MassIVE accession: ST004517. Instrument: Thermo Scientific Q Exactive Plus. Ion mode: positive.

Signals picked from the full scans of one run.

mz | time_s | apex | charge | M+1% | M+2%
276.1593 | 796 | 1.7e6 | - | - | -
291.1952 | 796 | 1.5e6 | - | - | -
457.3670 | 796 | 8.7e5 | - | - | -
584.3626 | 797 | 5.0e5 | - | - | -
598.4154 | 797 | 4.7e5 | 1 | 23 | -
454.2923 | 798 | 4.1e6 | 1 | 24 | -
556.4036 | 798 | 8.1e5 | - | - | -
644.4571 | 799 | 3.6e6 | 1 | 35 | 16
732.5456 | 799 | 2.8e6 | 1 | 43 | 11
196.1515 | 799 | 1.3e6 | - | - | -
624.4421 | 799 | 4.9e5 | 2 | 68 | -
715.5194 | 799 | 4.6e5 | 1 | 50 | -
627.4307 | 799 | 4.5e5 | 1 | 30 | -
112.0178 | 799 | 2.8e6 | - | - | -
556.3687 | 799 | 1.7e6 | 1 | 30 | -
512.3786 | 799 | 1.3e6 | 1 | 25 | -
334.2739 | 799 | 1.1e6 | - | - | -
255.2318 | 799 | 1.0e6 | 1 | 17 | -
326.3779 | 799 | 7.9e5 | 1 | 23 | -
399.3256 | 799 | 4.7e5 | - | - | -
518.3210 | 800 | 1.1e6 | - | - | -
296.1464 | 800 | 9.2e5 | 2 | 31 | -
104.1069 | 800 | 5.9e5 | - | - | -
602.4285 | 800 | 4.9e5 | 2 | 76 | -
144.9820 | 801 | 3.8e6 | - | - | -
643.1413 | 801 | 2.8e6 | 1 | 37 | 9
468.3526 | 801 | 2.2e6 | 1 | 22 | -
621.1593 | 801 | 2.0e6 | 1 | 36 | -
279.2317 | 801 | 1.2e6 | 1 | 17 | -
366.2847 | 801 | 8.1e5 | - | - | -
580.4156 | 801 | 7.5e5 | 2 | 60 | -
410.3108 | 801 | 7.0e5 | - | - | -
322.2586 | 801 | 5.9e5 | - | - | -
358.5563 | 801 | 4.7e5 | - | - | -
424.3263 | 802 | 3.3e6 | 1 | 21 | -
380.3003 | 802 | 3.0e6 | 1 | 23 | -
558.4023 | 802 | 9.2e5 | 2 | 50 | -
363.2737 | 802 | 9.0e5 | - | - | -
385.2556 | 802 | 7.4e5 | - | - | -
687.1670 | 802 | 6.8e5 | - | - | -
379.0696 | 802 | 6.5e5 | - | - | -
429.2819 | 802 | 6.0e5 | - | - | -
365.3199 | 802 | 5.3e5 | - | - | -
441.2991 | 802 | 4.5e5 | - | - | -
454.3885 | 803 | 1.1e6 | 1 | 26 | -
383.3304 | 803 | 1.0e6 | - | - | -
358.3676 | 803 | 8.1e5 | 1 | 25 | -
336.2741 | 803 | 6.4e5 | - | - | -
341.2296 | 803 | 5.1e5 | - | - | -
534.4508 | 803 | 4.5e5 | - | - | -
536.3888 | 803 | 8.4e5 | 2 | 63 | -
493.3520 | 803 | 5.4e5 | - | - | -
413.3733 | 804 | 1.2e6 | - | - | -
184.9854 | 804 | 1.1e6 | - | - | -
514.3758 | 804 | 9.8e5 | 2 | 51 | -
207.1904 | 804 | 7.0e5 | - | - | -
297.2423 | 804 | 6.8e5 | - | - | -
471.3393 | 805 | 9.4e5 | 2 | 40 | -
570.3843 | 806 | 2.2e6 | 1 | 29 | -
449.3266 | 806 | 2.0e6 | 2 | 48 | -
658.4727 | 806 | 1.5e6 | 1 | 34 | -
492.3627 | 806 | 9.7e5 | 2 | 50 | -
311.1638 | 806 | 9.5e5 | - | - | -
284.3310 | 806 | 5.0e5 | 1 | 22 | -
427.3136 | 807 | 2.5e6 | 2 | 38 | -
470.3498 | 807 | 7.7e5 | 2 | 58 | -
730.5299 | 807 | 6.9e5 | 1 | 36 | -
642.4416 | 807 | 6.5e5 | 1 | 30 | -
336.5433 | 807 | 2.4e6 | 2 | 32 | -
357.0566 | 807 | 2.0e6 | 2 | 39 | -
599.1153 | 807 | 1.9e6 | 1 | 36 | -
577.1334 | 807 | 1.1e6 | - | - | -
378.5702 | 807 | 8.3e5 | - | - | -
450.2036 | 808 | 3.9e6 | 1 | 27 | 30
433.1772 | 808 | 2.5e6 | - | - | -
235.1692 | 808 | 2.1e6 | 1 | 16 | -
792.5663 | 808 | 1.4e6 | 1 | 48 | -
405.3005 | 808 | 1.1e6 | 2 | 42 | -
448.3368 | 808 | 5.8e5 | 2 | 47 | -
396.7872 | 808 | 4.7e5 | - | - | -
748.5404 | 809 | 3.5e6 | 1 | 41 | -
322.2586 | 809 | 2.7e6 | - | - | -
428.3730 | 809 | 2.4e6 | 1 | 24 | -
249.1848 | 809 | 2.0e6 | - | - | -
327.2139 | 809 | 1.4e6 | - | - | -
305.2320 | 809 | 5.5e5 | - | - | -
543.3767 | 809 | 4.3e5 | 2 | 62 | -
281.2473 | 810 | 1.9e6 | - | - | -
295.2266 | 810 | 1.6e6 | 1 | 22 | -
110.5216 | 810 | 1.5e6 | - | - | -
299.2579 | 810 | 8.4e5 | - | - | -
349.2582 | 810 | 7.4e5 | - | - | -
438.2973 | 810 | 6.7e5 | - | - | -
630.4420 | 810 | 5.0e5 | - | - | -
522.3545 | 811 | 2.7e6 | 1 | 26 | -
498.3630 | 811 | 2.7e6 | 1 | 21 | -
371.2401 | 811 | 1.8e6 | 1 | 21 | -
542.3890 | 811 | 1.7e6 | 1 | 26 | 24
415.2663 | 811 | 1.2e6 | - | - | -
586.4153 | 811 | 9.2e5 | - | - | -
414.2271 | 811 | 6.3e5 | - | - | -
521.3654 | 811 | 6.3e5 | 2 | 66 | -
804.5666 | 811 | 5.3e5 | 1 | 46 | -
642.4052 | 811 | 4.9e5 | - | - | -
401.3411 | 811 | 4.5e5 | 1 | 28 | -
308.2794 | 811 | 4.1e6 | - | - | -
454.3370 | 811 | 3.7e6 | 1 | 23 | -
291.2528 | 811 | 1.7e6 | - | - | -
423.3313 | 811 | 1.1e6 | - | - | -
665.4439 | 811 | 1.0e6 | 1 | 45 | -
643.4624 | 811 | 1.0e6 | - | - | -
522.3734 | 811 | 8.5e5 | 2 | 40 | -
454.3886 | 811 | 8.1e5 | 1 | 37 | -
614.4467 | 811 | 7.1e5 | - | - | -
442.3638 | 811 | 7.1e5 | - | - | -
499.3522 | 811 | 4.8e5 | 2 | 86 | -
541.5374 | 811 | 4.7e5 | - | - | -
459.2923 | 811 | 4.6e5 | - | - | -
621.4178 | 812 | 1.6e6 | 1 | 28 | -
599.4360 | 812 | 1.6e6 | - | - | -
477.3396 | 812 | 5.3e5 | 2 | 53 | -
480.3443 | 812 | 4.4e5 | - | - | -
555.4098 | 813 | 2.9e6 | 1 | 30 | -
577.3914 | 813 | 2.7e6 | 1 | 32 | -
500.3601 | 813 | 1.5e6 | 2 | 51 | -
570.4206 | 813 | 8.2e5 | - | - | -
197.6110 | 814 | 5.1e5 | - | - | -
675.4762 | 814 | 4.8e5 | 2 | 70 | -
656.4570 | 814 | 4.3e5 | - | - | -
478.3473 | 814 | 3.5e6 | 2 | 45 | -
614.4101 | 814 | 2.6e6 | 1 | 26 | -
281.2472 | 814 | 2.0e6 | - | - | -
526.3941 | 814 | 1.6e6 | - | - | -
653.4626 | 814 | 7.1e5 | 2 | 64 | -
263.2368 | 814 | 6.6e5 | - | - | -
387.2840 | 814 | 5.5e5 | 2 | 51 | -
572.3999 | 814 | 5.0e5 | - | - | -
353.1772 | 814 | 4.8e5 | - | - | -
468.3883 | 815 | 2.3e6 | - | - | -
89.0584 | 815 | 1.8e6 | - | - | -
269.2084 | 815 | 1.5e6 | - | - | -
247.2264 | 815 | 1.4e6 | - | - | -
447.8209 | 815 | 1.2e6 | - | - | -
512.4144 | 815 | 9.1e5 | - | - | -
283.1750 | 815 | 8.0e5 | - | - | -
631.4501 | 815 | 7.9e5 | 2 | 83 | -
107.0701 | 815 | 6.2e5 | - | - | -
685.4722 | 815 | 4.9e5 | - | - | -
790.5873 | 816 | 3.4e6 | 1 | 45 | 12
424.3624 | 816 | 2.5e6 | - | - | -
195.1224 | 816 | 2.5e6 | - | - | -
112.0178 | 816 | 2.5e6 | - | - | -
89.0599 | 816 | 2.0e6 | - | - | -
380.3360 | 816 | 1.4e6 | 1 | 22 | -
239.1487 | 816 | 1.4e6 | - | - | -
85.1000 | 816 | 1.4e6 | - | - | -
85.1015 | 816 | 1.3e6 | - | - | -
587.4232 | 816 | 1.0e6 | 2 | 60 | -
417.2609 | 816 | 6.9e5 | - | - | -
461.3618 | 816 | 6.5e5 | - | - | -
483.3713 | 816 | 6.3e5 | - | - | -
795.5421 | 816 | 5.5e5 | - | - | -
410.3466 | 816 | 5.4e5 | - | - | -
133.0858 | 816 | 5.4e5 | - | - | -
773.5599 | 816 | 5.4e5 | 1 | 34 | -
336.3102 | 816 | 5.2e5 | - | - | -
707.4538 | 816 | 5.0e5 | - | - | -
322.2737 | 817 | 2.1e6 | - | - | -
425.8078 | 817 | 2.0e6 | 2 | 35 | -
850.6087 | 817 | 1.5e6 | 1 | 58 | -
501.3540 | 817 | 1.3e6 | 1 | 26 | -
436.7996 | 817 | 1.0e6 | - | - | -
609.4365 | 817 | 9.9e5 | 2 | 77 | -
443.3512 | 817 | 8.4e5 | 1 | 27 | -
479.3722 | 817 | 6.7e5 | - | - | -
443.2979 | 817 | 4.7e5 | - | - | -
417.2943 | 817 | 4.5e5 | - | - | -
146.9802 | 818 | 1.9e6 | - | - | -
438.3420 | 818 | 1.8e6 | - | - | -
272.2582 | 818 | 1.3e6 | - | - | -
540.5340 | 818 | 1.2e6 | - | - | -
532.3837 | 818 | 1.2e6 | 1 | 31 | -
403.7949 | 818 | 2.2e6 | 2 | 44 | -
488.3575 | 818 | 2.2e6 | 1 | 29 | -
414.7860 | 818 | 1.3e6 | 2 | 52 | -
394.3162 | 818 | 8.6e5 | - | - | -
395.2822 | 818 | 8.0e5 | - | - | -
405.2607 | 819 | 2.9e6 | 1 | 21 | -
227.1276 | 819 | 1.5e6 | - | - | -
383.2788 | 819 | 1.4e6 | - | - | -
565.4102 | 819 | 9.0e5 | 2 | 76 | -
449.2867 | 819 | 6.3e5 | - | - | -
121.0646 | 819 | 6.0e5 | - | - | -
99.0135 | 819 | 5.5e5 | - | - | -
384.3104 | 819 | 5.2e5 | - | - | -
317.2084 | 819 | 4.9e5 | - | - | -
543.3970 | 820 | 9.4e5 | 2 | 72 | -
381.7820 | 820 | 8.8e5 | - | - | -
835.1829 | 820 | 8.4e5 | - | - | -
219.1743 | 820 | 8.0e5 | - | - | -
373.2689 | 820 | 7.6e5 | - | - | -
830.2276 | 820 | 7.3e5 | - | - | -
767.5117 | 820 | 7.0e5 | - | - | -
628.4258 | 821 | 1.6e6 | 1 | 34 | -
723.4854 | 822 | 1.1e6 | - | - | -
701.5072 | 822 | 5.9e5 | - | - | -
700.4828 | 822 | 5.4e5 | - | - | -
644.4570 | 822 | 5.2e5 | - | - | -
521.3838 | 822 | 1.1e6 | 2 | 54 | -
600.4311 | 822 | 8.9e5 | 1 | 33 | -
270.2426 | 822 | 7.0e5 | - | - | -
99.0135 | 822 | 4.9e5 | - | - | -
330.3000 | 822 | 4.7e5 | - | - | -
679.4593 | 823 | 2.0e6 | 1 | 41 | -
657.4776 | 823 | 1.6e6 | 1 | 34 | -
716.5143 | 823 | 1.1e6 | 1 | 40 | -
556.4050 | 823 | 1.0e6 | 1 | 26 | -
453.3182 | 823 | 4.7e5 | - | - | -
499.3718 | 824 | 1.1e6 | 2 | 50 | -
572.3999 | 824 | 4.5e5 | 2 | 53 | -
635.4334 | 825 | 4.1e6 | 1 | 31 | -
613.4516 | 825 | 3.4e6 | 1 | 33 | -
477.3578 | 825 | 1.2e6 | 2 | 39 | -
788.5717 | 825 | 6.6e5 | 1 | 63 | -
550.3866 | 825 | 6.3e5 | 2 | 41 | -
500.3598 | 825 | 8.5e5 | 2 | 60 | -
528.3734 | 826 | 6.9e5 | 2 | 55 | -
301.1409 | 826 | 5.1e5 | - | - | -
279.1589 | 827 | 3.2e6 | 1 | 17 | -
149.0232 | 827 | 2.0e6 | - | - | -
478.3472 | 827 | 1.7e6 | 2 | 52 | -
269.2472 | 827 | 7.6e5 | - | - | -
456.3341 | 828 | 4.0e6 | 2 | 53 | -
228.2320 | 828 | 1.3e6 | - | - | -
570.4564 | 828 | 9.7e5 | - | - | -
412.0509 | 828 | 9.0e5 | - | - | -
297.2421 | 828 | 8.0e5 | - | - | -
563.3546 | 828 | 7.9e5 | - | - | -
506.3604 | 828 | 6.8e5 | 2 | 51 | -
304.2997 | 828 | 5.9e5 | - | - | -
479.3722 | 828 | 5.6e5 | - | - | -
501.3538 | 828 | 5.1e5 | - | - | -
726.5085 | 828 | 4.7e5 | 2 | 87 | -
413.3410 | 828 | 4.4e5 | - | - | -
672.4519 | 829 | 2.0e6 | 1 | 31 | -
672.4869 | 829 | 1.7e6 | - | - | -
791.1561 | 829 | 1.7e6 | 1 | 46 | -
769.1749 | 829 | 1.0e6 | - | - | -
484.3472 | 829 | 8.3e5 | - | - | -
436.7989 | 829 | 7.6e5 | - | - | -
702.5007 | 829 | 4.9e5 | - | - | -
526.4305 | 829 | 1.9e6 | - | - | -
341.2295 | 829 | 1.6e6 | - | - | -
336.2739 | 829 | 1.5e6 | - | - | -
463.3419 | 829 | 1.1e6 | - | - | -
319.2473 | 829 | 6.2e5 | - | - | -
688.4833 | 829 | 4.9e5 | - | - | -
806.5820 | 830 | 3.1e6 | 1 | 44 | -
385.2556 | 830 | 2.3e6 | - | - | -
412.3076 | 830 | 1.3e6 | - | - | -
644.4577 | 830 | 8.1e5 | - | - | -
510.3629 | 830 | 7.9e5 | - | - | -
519.3284 | 830 | 7.8e5 | - | - | -
682.4832 | 830 | 5.2e5 | 2 | 111 | -
512.3783 | 831 | 2.4e6 | 1 | 32 | -
89.0585 | 831 | 1.3e6 | - | - | -
475.3026 | 831 | 9.8e5 | - | - | -
600.4308 | 831 | 9.7e5 | - | - | -
113.5916 | 831 | 9.1e5 | - | - | -
246.1367 | 831 | 7.3e5 | - | - | -
97.4236 | 831 | 7.3e5 | - | - | -
473.3075 | 831 | 5.6e5 | - | - | -
760.5403 | 832 | 3.4e6 | 1 | 38 | -
424.3262 | 832 | 3.3e6 | 1 | 23 | -
468.3524 | 832 | 3.2e6 | 1 | 23 | -
326.1963 | 832 | 1.9e6 | - | - | -
556.4049 | 832 | 1.7e6 | - | - | -
303.1804 | 832 | 1.0e6 | - | - | -
285.1697 | 832 | 9.1e5 | - | - | -
429.2820 | 832 | 8.7e5 | 1 | 30 | 81
767.5108 | 832 | 7.0e5 | - | - | -
723.4854 | 833 | 1.7e6 | - | - | -
89.0600 | 833 | 9.7e5 | - | - | -
676.4263 | 833 | 9.4e5 | - | - | -
638.4571 | 833 | 9.3e5 | 2 | 80 | -
660.4696 | 833 | 9.1e5 | 2 | 63 | -
85.1016 | 833 | 8.5e5 | - | - | -
460.3495 | 833 | 8.3e5 | - | - | -
102.5852 | 833 | 7.9e5 | - | - | -
848.6290 | 833 | 3.0e6 | 1 | 48 | -
679.4592 | 833 | 2.2e6 | 1 | 43 | -
100.1119 | 833 | 8.3e5 | - | - | -
394.3521 | 834 | 2.1e6 | - | - | -
529.3813 | 834 | 1.6e6 | 2 | 64 | -
632.3997 | 834 | 1.2e6 | - | - | -
635.4331 | 835 | 3.4e6 | 1 | 34 | -
588.3727 | 835 | 1.6e6 | - | - | -
613.4510 | 835 | 1.4e6 | - | - | -
435.8093 | 835 | 7.4e5 | 2 | 44 | -
507.3680 | 836 | 3.7e6 | 2 | 59 | -
732.5454 | 836 | 3.6e6 | 1 | 40 | -
569.4251 | 836 | 3.3e6 | 1 | 30 | -
686.4678 | 836 | 2.1e6 | 1 | 31 | -
501.3389 | 836 | 1.7e6 | - | - | -
424.8183 | 836 | 1.3e6 | - | - | -
594.4311 | 836 | 1.2e6 | 2 | 87 | -
350.3262 | 836 | 1.0e6 | - | - | -
616.4436 | 836 | 8.1e5 | 2 | 79 | -
433.3315 | 836 | 7.1e5 | 2 | 46 | -
850.6358 | 836 | 5.4e5 | - | - | -
597.7504 | 836 | 4.8e5 | 3 | 54 | -
416.8066 | 836 | 4.6e5 | - | - | -
114.0912 | 836 | 3.7e6 | - | - | -
544.3468 | 836 | 2.6e6 | 1 | 35 | -
396.2190 | 836 | 1.8e6 | 1 | 26 | -
349.2733 | 836 | 1.2e6 | - | - | -
476.8416 | 836 | 7.9e5 | - | - | -
758.5232 | 836 | 7.0e5 | - | - | -
583.0750 | 836 | 4.8e5 | - | - | -
457.3128 | 837 | 1.9e6 | - | - | -
568.4002 | 837 | 4.4e5 | 3 | 102 | -
526.4304 | 838 | 1.5e6 | - | - | -
261.2422 | 838 | 1.1e6 | - | - | -
572.4175 | 838 | 9.4e5 | 2 | 81 | -
435.3311 | 838 | 5.7e5 | - | - | -
278.2688 | 838 | 4.3e5 | - | - | -
500.3209 | 839 | 2.2e6 | 1 | 38 | -
556.4052 | 839 | 2.1e6 | - | - | -
454.8286 | 839 | 1.5e6 | 2 | 43 | -
908.6486 | 839 | 1.1e6 | - | - | -
465.8198 | 839 | 1.0e6 | 2 | 46 | -
764.4782 | 839 | 8.2e5 | - | - | -
89.0584 | 839 | 7.9e5 | - | - | -
97.4245 | 839 | 7.4e5 | - | - | -
99.0136 | 839 | 5.6e5 | - | - | -
423.8106 | 839 | 4.9e5 | - | - | -
623.4324 | 839 | 4.5e5 | 2 | 87 | -
413.2865 | 840 | 3.4e6 | - | - | -
482.4038 | 840 | 2.8e6 | 1 | 23 | -
432.8155 | 840 | 2.5e6 | 2 | 54 | -
85.1000 | 840 | 2.2e6 | - | - | -
85.1015 | 840 | 1.9e6 | - | - | -
550.4044 | 840 | 1.4e6 | 2 | 58 | -
774.5560 | 840 | 1.0e6 | 1 | 70 | -
110.5214 | 840 | 7.8e5 | - | - | -
436.3630 | 840 | 7.0e5 | - | - | -
174.1276 | 840 | 7.0e5 | - | - | -
475.3022 | 840 | 6.3e5 | - | - | -
601.4199 | 840 | 6.1e5 | 2 | 56 | -
338.3414 | 840 | 5.5e5 | - | - | -
693.4741 | 840 | 5.2e5 | - | - | -
438.3782 | 840 | 4.0e6 | 1 | 27 | -
864.6236 | 840 | 3.2e6 | 1 | 51 | -
394.3520 | 840 | 2.0e6 | - | - | -
443.8069 | 840 | 1.7e6 | 2 | 63 | -
165.1120 | 840 | 1.4e6 | - | - | -
528.3915 | 840 | 1.3e6 | 2 | 71 | -
720.4521 | 840 | 1.0e6 | - | - | -
846.6129 | 840 | 8.0e5 | 1 | 43 | -
102.5851 | 840 | 5.0e5 | - | - | -
579.4075 | 840 | 4.7e5 | 2 | 77 | -
512.3786 | 841 | 2.6e6 | - | - | -
456.2950 | 841 | 2.5e6 | 1 | 25 | -
346.2715 | 841 | 1.8e6 | - | - | -
461.2504 | 841 | 1.3e6 | - | - | -
482.3236 | 841 | 7.4e5 | - | - | -
825.5533 | 841 | 6.4e5 | - | - | -
539.0489 | 841 | 4.5e5 | 3 | 83 | -
432.3240 | 841 | 4.4e5 | - | - | -
410.8030 | 842 | 2.6e6 | 2 | 49 | -
421.7939 | 842 | 2.1e6 | 2 | 46 | -
283.2243 | 842 | 2.0e6 | - | - | -
369.2610 | 842 | 1.9e6 | - | - | -
676.4260 | 842 | 1.4e6 | 1 | 40 | -
557.3954 | 842 | 5.0e5 | 2 | 56 | -
702.4988 | 842 | 4.3e5 | - | - | -
468.3528 | 843 | 3.5e6 | 1 | 25 | -
506.3787 | 843 | 1.1e6 | 2 | 53 | -
649.4480 | 843 | 7.8e5 | - | - | -
228.2323 | 843 | 7.4e5 | - | - | -
462.3354 | 843 | 4.9e5 | - | - | -
632.4001 | 843 | 1.9e6 | 1 | 34 | -
781.5277 | 843 | 1.2e6 | 1 | 38 | -
730.4939 | 843 | 1.1e6 | 1 | 42 | -
388.7900 | 843 | 1.1e6 | - | - | -
380.2768 | 843 | 7.8e5 | - | - | -
429.3185 | 843 | 6.4e5 | - | - | -
658.4728 | 843 | 6.4e5 | 1 | 30 | -
299.2580 | 844 | 2.5e6 | - | - | -
320.2794 | 844 | 2.5e6 | - | - | -
605.4225 | 844 | 1.1e6 | - | - | -
564.2952 | 844 | 1.1e6 | - | - | -
614.4468 | 844 | 1.0e6 | 1 | 25 | -
321.2400 | 844 | 8.6e5 | - | - | -
281.2474 | 844 | 5.6e5 | - | - | -
535.3812 | 844 | 5.4e5 | 2 | 55 | -
588.3736 | 845 | 2.5e6 | 1 | 35 | -
737.5011 | 845 | 1.8e6 | 1 | 40 | -
570.4206 | 845 | 1.2e6 | 1 | 33 | -
81.3930 | 845 | 1.2e6 | - | - | -
